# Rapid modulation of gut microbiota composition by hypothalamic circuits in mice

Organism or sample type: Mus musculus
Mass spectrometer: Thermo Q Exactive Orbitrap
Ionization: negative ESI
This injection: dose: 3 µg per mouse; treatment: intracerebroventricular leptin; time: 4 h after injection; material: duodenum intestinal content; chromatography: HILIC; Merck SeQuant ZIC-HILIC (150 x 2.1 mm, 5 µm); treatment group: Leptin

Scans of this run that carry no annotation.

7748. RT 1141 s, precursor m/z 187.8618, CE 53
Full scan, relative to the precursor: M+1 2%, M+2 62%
strong [above 15% of base peak]: 61.9884 / 141.8694 / 159.8800
weak [below 15%]: 187.8615

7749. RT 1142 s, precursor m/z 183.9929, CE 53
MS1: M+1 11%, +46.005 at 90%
strong [above 15% of base peak]: 68.9959 / 69.9993 / 113.9906
weak [below 15%]: 57.9757 / 148.0661 / 64.0510

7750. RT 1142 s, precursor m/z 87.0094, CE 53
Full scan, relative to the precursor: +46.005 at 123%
strong [above 15% of base peak]: 87.0096 / 81.1548 / 67.4604 / 59.5037 / 50.1385 / 52.3588 / 50.9349 / 57.1397

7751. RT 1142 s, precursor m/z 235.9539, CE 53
strong [above 15% of base peak]: 61.9883
weak [below 15%]: 91.9957 / 59.5149 / 69.3719 / 52.6930

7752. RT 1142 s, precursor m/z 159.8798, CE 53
strong [above 15% of base peak]: 61.9883 / 141.8700 / 159.8804
weak [below 15%]: 79.0842 / 118.8663 / 91.9905

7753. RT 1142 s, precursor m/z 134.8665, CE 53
strong [above 15% of base peak]: 134.8669 / 92.0263 / 89.0251 / 91.9927 / 65.0146
weak [below 15%]: 78.0189

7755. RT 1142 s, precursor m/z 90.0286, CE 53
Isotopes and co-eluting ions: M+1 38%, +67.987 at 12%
strong [above 15% of base peak]: 90.0285 / 71.4585

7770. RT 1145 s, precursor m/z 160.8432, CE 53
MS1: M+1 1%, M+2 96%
strong [above 15% of base peak]: 160.8433
weak [below 15%]: 91.9897 / 119.1139 / 104.4580 / 76.4472 / 85.6229

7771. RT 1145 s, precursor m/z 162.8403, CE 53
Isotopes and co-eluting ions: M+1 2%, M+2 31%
strong [above 15% of base peak]: 162.8405 / 61.9883
weak [below 15%]: 91.1941 / 116.7506 / 80.7974 / 70.8651 / 61.6399

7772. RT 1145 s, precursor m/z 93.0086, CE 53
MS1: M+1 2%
strong [above 15% of base peak]: 63.1472 / 65.0146 / 79.3127 / 53.4443 / 58.8420

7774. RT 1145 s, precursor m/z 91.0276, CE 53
strong [above 15% of base peak]: 85.1895 / 75.8478 / 88.4534

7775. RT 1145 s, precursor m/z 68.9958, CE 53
strong [above 15% of base peak]: 65.0189 / 52.3183 / 57.3052 / 51.1372

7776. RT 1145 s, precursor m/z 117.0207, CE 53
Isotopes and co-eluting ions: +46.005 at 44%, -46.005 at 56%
strong [above 15% of base peak]: 73.0297 / 117.0207 / 91.9895 / 99.9265 / 91.9946
weak [below 15%]: 55.0603 / 59.0490

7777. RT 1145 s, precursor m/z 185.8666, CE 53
strong [above 15% of base peak]: 61.9883 / 139.8744 / 157.8847 / 151.9445 / 54.9914 / 57.0729

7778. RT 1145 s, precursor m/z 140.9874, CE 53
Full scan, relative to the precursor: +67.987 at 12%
strong [above 15% of base peak]: 87.2754 / 63.9228 / 75.1762 / 53.5691

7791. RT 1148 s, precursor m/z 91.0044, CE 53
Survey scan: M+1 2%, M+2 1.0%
strong [above 15% of base peak]: 87.7043 / 85.1565 / 67.1737 / 55.1076 / 66.9321 / 78.8326

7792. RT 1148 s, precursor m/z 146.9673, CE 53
strong [above 15% of base peak]: 61.9884

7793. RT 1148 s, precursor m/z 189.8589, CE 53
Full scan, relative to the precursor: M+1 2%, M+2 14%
strong [above 15% of base peak]: 61.9883 / 143.8665 / 161.8771
weak [below 15%]: 189.8598 / 91.9902

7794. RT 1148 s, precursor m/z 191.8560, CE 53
strong [above 15% of base peak]: 61.9883 / 145.8633 / 163.8741
weak [below 15%]: 60.9326

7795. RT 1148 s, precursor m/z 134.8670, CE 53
strong [above 15% of base peak]: 134.8668 / 92.0263 / 89.0252 / 65.0145 / 66.0099
weak [below 15%]: 102.1340 / 70.9415 / 53.0470

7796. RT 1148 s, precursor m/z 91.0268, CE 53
strong [above 15% of base peak]: 58.9059 / 77.6582 / 52.9559 / 62.5707 / 51.7533

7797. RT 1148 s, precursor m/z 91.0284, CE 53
strong [above 15% of base peak]: 74.9709 / 66.8097 / 82.3950 / 59.2497 / 61.9587 / 59.4901 / 59.0497

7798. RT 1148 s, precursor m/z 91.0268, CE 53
strong [above 15% of base peak]: 59.9853 / 66.3455 / 50.4048

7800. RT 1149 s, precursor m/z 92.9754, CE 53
strong [above 15% of base peak]: 68.7917 / 88.1835 / 80.6262 / 54.4364

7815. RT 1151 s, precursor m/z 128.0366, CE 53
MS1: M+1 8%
strong [above 15% of base peak]: 128.0371 / 97.4722 / 90.5097
weak [below 15%]: 56.8367 / 66.8509 / 83.0280 / 55.2814

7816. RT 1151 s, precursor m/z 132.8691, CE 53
strong [above 15% of base peak]: 132.8693 / 68.9959 / 71.0139 / 115.0050 / 91.9928
weak [below 15%]: 63.9334

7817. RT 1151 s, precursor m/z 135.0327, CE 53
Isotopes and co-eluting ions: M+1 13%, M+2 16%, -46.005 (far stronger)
strong [above 15% of base peak]: 92.0264 / 135.0326 / 65.0146 / 89.0253 / 66.0099 / 91.9928 / 79.9465 / 66.8927 / 51.9423

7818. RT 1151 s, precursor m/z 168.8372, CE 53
strong [above 15% of base peak]: 168.8376 / 119.1196 / 140.9495 / 73.9646 / 61.9883

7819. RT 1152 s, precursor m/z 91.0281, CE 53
strong [above 15% of base peak]: 75.9588 / 80.5701 / 86.6972 / 71.0299 / 70.4924 / 51.2566 / 53.5064 / 61.4210

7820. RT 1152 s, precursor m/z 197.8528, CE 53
strong [above 15% of base peak]: 61.9883
weak [below 15%]: 79.1390 / 185.7124 / 77.8216 / 91.9930 / 79.3296 / 56.3334 / 54.2287

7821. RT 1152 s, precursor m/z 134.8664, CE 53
strong [above 15% of base peak]: 134.8669 / 92.0261 / 89.0253 / 65.0148
weak [below 15%]: 91.9932 / 78.9882

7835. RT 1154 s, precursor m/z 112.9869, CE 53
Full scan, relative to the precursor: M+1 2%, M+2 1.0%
strong [above 15% of base peak]: 68.9958
weak [below 15%]: 112.9870

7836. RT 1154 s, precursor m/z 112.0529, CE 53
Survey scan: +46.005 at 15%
strong [above 15% of base peak]: 112.0531
weak [below 15%]: 91.9888 / 68.9340 / 91.9937 / 69.0076 / 65.9586

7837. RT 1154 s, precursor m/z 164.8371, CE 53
strong [above 15% of base peak]: 164.8373 / 78.9595 / 91.9904 / 103.0524 / 96.9615 / 106.0619
weak [below 15%]: 62.0462

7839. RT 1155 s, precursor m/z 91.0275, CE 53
strong [above 15% of base peak]: 75.2550 / 83.8620 / 79.2434 / 67.7929 / 56.2782 / 76.9942 / 60.0692

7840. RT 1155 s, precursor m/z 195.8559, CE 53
strong [above 15% of base peak]: 61.9885
weak [below 15%]: 140.8429 / 119.1143 / 71.9135

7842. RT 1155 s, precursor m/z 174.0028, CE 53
strong [above 15% of base peak]: 61.9883
weak [below 15%]: 134.8255 / 76.2595 / 69.3594 / 152.7205 / 147.6409 / 80.5947 / 55.5510 / 104.6789 / 84.0025

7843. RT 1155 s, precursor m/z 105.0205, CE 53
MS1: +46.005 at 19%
strong [above 15% of base peak]: 59.0138
weak [below 15%]: 82.0069 / 97.1176 / 58.9437

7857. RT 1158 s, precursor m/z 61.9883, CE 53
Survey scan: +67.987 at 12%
strong [above 15% of base peak]: 61.9883

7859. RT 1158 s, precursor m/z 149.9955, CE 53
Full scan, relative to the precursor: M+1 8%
strong [above 15% of base peak]: 118.1194 / 91.9901 / 81.4113 / 55.5351 / 61.2194 / 62.0322 / 51.5413 / 52.3536

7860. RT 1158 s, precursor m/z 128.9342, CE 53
strong [above 15% of base peak]: 84.9438 / 91.9892
weak [below 15%]: 122.8961 / 66.9691 / 53.9397

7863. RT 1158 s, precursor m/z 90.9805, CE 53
strong [above 15% of base peak]: 78.4394 / 64.1374 / 73.6989 / 66.1116

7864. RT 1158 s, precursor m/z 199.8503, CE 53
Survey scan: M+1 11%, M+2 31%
strong [above 15% of base peak]: 61.9883
weak [below 15%]: 91.9904 / 103.0299 / 158.9238 / 77.8821 / 73.8957 / 59.0322 / 58.9986

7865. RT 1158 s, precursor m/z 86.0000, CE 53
strong [above 15% of base peak]: 86.0001 / 51.9068 / 54.6092

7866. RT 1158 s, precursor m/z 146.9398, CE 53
strong [above 15% of base peak]: 61.9884

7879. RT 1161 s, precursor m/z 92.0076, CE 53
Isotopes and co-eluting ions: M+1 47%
strong [above 15% of base peak]: 68.2703 / 58.8658 / 59.0682 / 58.5226

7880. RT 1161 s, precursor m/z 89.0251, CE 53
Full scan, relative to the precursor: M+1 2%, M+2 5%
strong [above 15% of base peak]: 89.0251
weak [below 15%]: 71.0139 / 87.0098 / 53.4991 / 62.2068 / 66.3335 / 58.0930 / 53.3012

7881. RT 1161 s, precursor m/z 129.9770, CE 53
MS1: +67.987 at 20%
strong [above 15% of base peak]: 61.9883
weak [below 15%]: 91.9930 / 88.0408 / 60.2080 / 104.4172 / 94.8197 / 54.8357

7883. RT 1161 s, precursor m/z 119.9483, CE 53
strong [above 15% of base peak]: 61.9883
weak [below 15%]: 115.8529 / 106.9766 / 73.0406

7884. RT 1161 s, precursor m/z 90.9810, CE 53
strong [above 15% of base peak]: 60.7954 / 55.1021 / 53.4041 / 60.0764 / 64.1479 / 51.6060

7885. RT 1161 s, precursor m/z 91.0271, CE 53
strong [above 15% of base peak]: 71.5112 / 61.1397

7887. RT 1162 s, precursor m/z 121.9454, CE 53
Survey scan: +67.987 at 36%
strong [above 15% of base peak]: 61.9884 / 94.0310 / 66.0351 / 76.0079 / 59.9082

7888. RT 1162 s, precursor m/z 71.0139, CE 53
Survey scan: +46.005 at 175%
strong [above 15% of base peak]: 71.0140 / 53.0031

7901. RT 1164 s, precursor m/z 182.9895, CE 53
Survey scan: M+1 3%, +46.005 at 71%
strong [above 15% of base peak]: 68.9958 / 112.9871

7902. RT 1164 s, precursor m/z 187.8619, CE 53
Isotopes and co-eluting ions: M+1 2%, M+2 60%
strong [above 15% of base peak]: 61.9884 / 141.8694 / 159.8800
weak [below 15%]: 187.8619 / 91.9928

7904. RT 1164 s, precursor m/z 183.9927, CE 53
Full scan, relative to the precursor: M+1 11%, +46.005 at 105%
strong [above 15% of base peak]: 68.9958 / 69.9993 / 112.9878
weak [below 15%]: 57.9758 / 113.9906 / 124.9241

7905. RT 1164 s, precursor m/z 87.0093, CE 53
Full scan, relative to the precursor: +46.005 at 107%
strong [above 15% of base peak]: 52.4035 / 55.4249

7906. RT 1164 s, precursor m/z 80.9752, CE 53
strong [above 15% of base peak]: 54.7476 / 62.3828

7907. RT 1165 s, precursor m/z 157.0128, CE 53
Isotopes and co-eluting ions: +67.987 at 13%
strong [above 15% of base peak]: 89.0252 / 130.1277 / 142.9504 / 88.0264

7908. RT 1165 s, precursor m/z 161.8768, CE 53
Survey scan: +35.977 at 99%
strong [above 15% of base peak]: 161.8776 / 143.8671 / 91.9932 / 68.9977 / 101.8745

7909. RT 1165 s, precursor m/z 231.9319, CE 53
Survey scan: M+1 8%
strong [above 15% of base peak]: 61.9884 / 99.9269 / 195.0956
weak [below 15%]: 89.8671

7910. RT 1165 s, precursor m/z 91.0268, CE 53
strong [above 15% of base peak]: 57.6507 / 69.1231 / 74.1160

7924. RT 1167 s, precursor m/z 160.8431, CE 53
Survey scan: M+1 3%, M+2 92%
strong [above 15% of base peak]: 160.8434
weak [below 15%]: 91.9896 / 155.8178 / 92.8266 / 53.3622

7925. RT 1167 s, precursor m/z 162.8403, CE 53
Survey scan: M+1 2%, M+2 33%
strong [above 15% of base peak]: 162.8405 / 61.9884
weak [below 15%]: 82.9571 / 155.9899 / 54.9816 / 58.9995

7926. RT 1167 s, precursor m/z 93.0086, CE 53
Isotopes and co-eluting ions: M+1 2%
strong [above 15% of base peak]: 70.2516 / 54.9358 / 90.8488 / 52.0983

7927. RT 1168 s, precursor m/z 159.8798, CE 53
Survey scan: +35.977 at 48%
strong [above 15% of base peak]: 61.9883 / 141.8694 / 159.8803
weak [below 15%]: 51.0526

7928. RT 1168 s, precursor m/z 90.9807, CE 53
strong [above 15% of base peak]: 51.1942 / 70.3724

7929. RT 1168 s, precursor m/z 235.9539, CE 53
strong [above 15% of base peak]: 61.9883
weak [below 15%]: 91.9925 / 86.6880 / 126.5051 / 56.0895 / 77.9347 / 55.3473

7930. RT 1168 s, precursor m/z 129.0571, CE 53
strong [above 15% of base peak]: 84.9439 / 91.9937
weak [below 15%]: 69.3949 / 73.2329 / 64.3228 / 52.7871

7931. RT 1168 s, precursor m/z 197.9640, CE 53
strong [above 15% of base peak]: 61.9883
weak [below 15%]: 68.9959 / 91.9905 / 68.3409 / 78.6421 / 161.6286 / 113.6484 / 138.5083 / 69.5416 / 58.6201

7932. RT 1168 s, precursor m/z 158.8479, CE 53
strong [above 15% of base peak]: 147.6327 / 63.5654 / 144.4419 / 50.2169 / 51.3466 / 51.5392 / 52.3496

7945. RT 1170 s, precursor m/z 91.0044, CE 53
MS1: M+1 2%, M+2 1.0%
strong [above 15% of base peak]: 56.8388

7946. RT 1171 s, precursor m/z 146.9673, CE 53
strong [above 15% of base peak]: 61.9883

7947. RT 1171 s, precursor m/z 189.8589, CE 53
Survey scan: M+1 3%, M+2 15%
strong [above 15% of base peak]: 61.9884 / 143.8665 / 161.8770
weak [below 15%]: 189.8582 / 91.9909

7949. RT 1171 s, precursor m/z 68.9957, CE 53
strong [above 15% of base peak]: 58.1217 / 56.5897 / 57.7351

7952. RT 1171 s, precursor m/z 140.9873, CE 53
strong [above 15% of base peak]: 91.9899 / 82.0867 / 130.8970 / 62.0374

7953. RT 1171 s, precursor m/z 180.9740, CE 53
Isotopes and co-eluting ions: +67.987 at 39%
strong [above 15% of base peak]: 92.9205 / 177.9785 / 91.9912 / 84.0498 / 109.9652 / 112.9874 / 122.0015

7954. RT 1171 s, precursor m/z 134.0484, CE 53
strong [above 15% of base peak]: 134.0492 / 107.0381 / 84.3831 / 119.2752 / 126.2882 / 79.2064 / 121.8010 / 82.0464 / 51.0893 / 53.4159

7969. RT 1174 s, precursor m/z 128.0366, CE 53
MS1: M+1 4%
strong [above 15% of base peak]: 128.0367 / 97.0601 / 69.0498
weak [below 15%]: 105.9182 / 64.0287

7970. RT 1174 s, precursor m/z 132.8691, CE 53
strong [above 15% of base peak]: 132.8694 / 68.9959 / 71.0139 / 115.0050 / 91.9909
weak [below 15%]: 78.1037 / 96.9991 / 97.0110 / 110.9598

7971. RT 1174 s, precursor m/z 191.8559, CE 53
strong [above 15% of base peak]: 61.9884 / 145.8633 / 163.8740
weak [below 15%]: 121.8927 / 82.9493

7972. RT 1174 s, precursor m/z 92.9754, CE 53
strong [above 15% of base peak]: 77.8652 / 76.5455 / 65.9170 / 71.1676 / 61.5622 / 58.3675 / 58.6693 / 55.4494 / 51.4436

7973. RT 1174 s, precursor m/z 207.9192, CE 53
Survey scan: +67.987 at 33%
strong [above 15% of base peak]: 61.9883 / 91.9908 / 111.6910 / 95.3015 / 55.3867
weak [below 15%]: 119.6045 / 66.6206 / 75.3657 / 63.8363 / 59.3619

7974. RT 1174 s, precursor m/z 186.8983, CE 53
strong [above 15% of base peak]: 61.9884 / 122.8957
weak [below 15%]: 122.8883 / 55.9184

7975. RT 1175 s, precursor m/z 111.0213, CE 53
strong [above 15% of base peak]: 91.9888 / 91.9938 / 81.9829 / 75.0180

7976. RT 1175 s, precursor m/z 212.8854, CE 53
strong [above 15% of base peak]: 120.9003 / 61.9884 / 91.9903 / 184.9027

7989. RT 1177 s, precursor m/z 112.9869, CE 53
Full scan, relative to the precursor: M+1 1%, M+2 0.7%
strong [above 15% of base peak]: 68.9958
weak [below 15%]: 112.9871

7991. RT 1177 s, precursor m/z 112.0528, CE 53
strong [above 15% of base peak]: 112.0532
weak [below 15%]: 56.0733 / 59.0339 / 62.0014

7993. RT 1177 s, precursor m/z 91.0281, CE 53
strong [above 15% of base peak]: 71.4930 / 64.9373 / 82.4752 / 51.2606 / 50.3641

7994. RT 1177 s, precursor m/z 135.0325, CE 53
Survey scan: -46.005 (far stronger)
strong [above 15% of base peak]: 92.0263 / 135.0328 / 89.0251 / 65.0146
weak [below 15%]: 123.8914 / 56.9598

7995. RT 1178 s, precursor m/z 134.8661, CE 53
strong [above 15% of base peak]: 134.8669 / 92.0261 / 89.0254 / 65.0146
weak [below 15%]: 127.9870

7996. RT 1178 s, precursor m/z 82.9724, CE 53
strong [above 15% of base peak]: 78.8930

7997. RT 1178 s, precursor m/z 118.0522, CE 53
strong [above 15% of base peak]: 111.1980 / 70.1717 / 73.8170 / 63.2855 / 79.2674

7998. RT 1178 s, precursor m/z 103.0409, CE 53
strong [above 15% of base peak]: 59.0139 / 51.5168 / 62.5656 / 51.0599

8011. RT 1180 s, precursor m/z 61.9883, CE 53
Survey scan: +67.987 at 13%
strong [above 15% of base peak]: 61.9883

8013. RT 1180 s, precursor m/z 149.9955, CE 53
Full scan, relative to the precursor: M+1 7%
strong [above 15% of base peak]: 91.9913 / 133.1323 / 64.3326

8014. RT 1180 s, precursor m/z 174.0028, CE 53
strong [above 15% of base peak]: 61.9883
weak [below 15%]: 91.9919 / 137.1488 / 96.8912

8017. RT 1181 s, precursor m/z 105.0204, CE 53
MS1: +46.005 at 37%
strong [above 15% of base peak]: 59.0138 / 91.9920
weak [below 15%]: 87.7400 / 58.2149 / 74.6665 / 61.1562 / 85.1650 / 67.1757 / 70.4555

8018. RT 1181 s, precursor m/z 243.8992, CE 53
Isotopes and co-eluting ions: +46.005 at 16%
strong [above 15% of base peak]: 61.9884 / 73.5959
weak [below 15%]: 124.1975 / 54.5477 / 171.7488 / 81.6775 / 56.5328 / 57.5037 / 62.0765

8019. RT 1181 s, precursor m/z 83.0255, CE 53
strong [above 15% of base peak]: 83.0257 / 53.9131 / 52.8785 / 53.4107 / 61.3411 / 63.2567 / 54.5624 / 50.7948
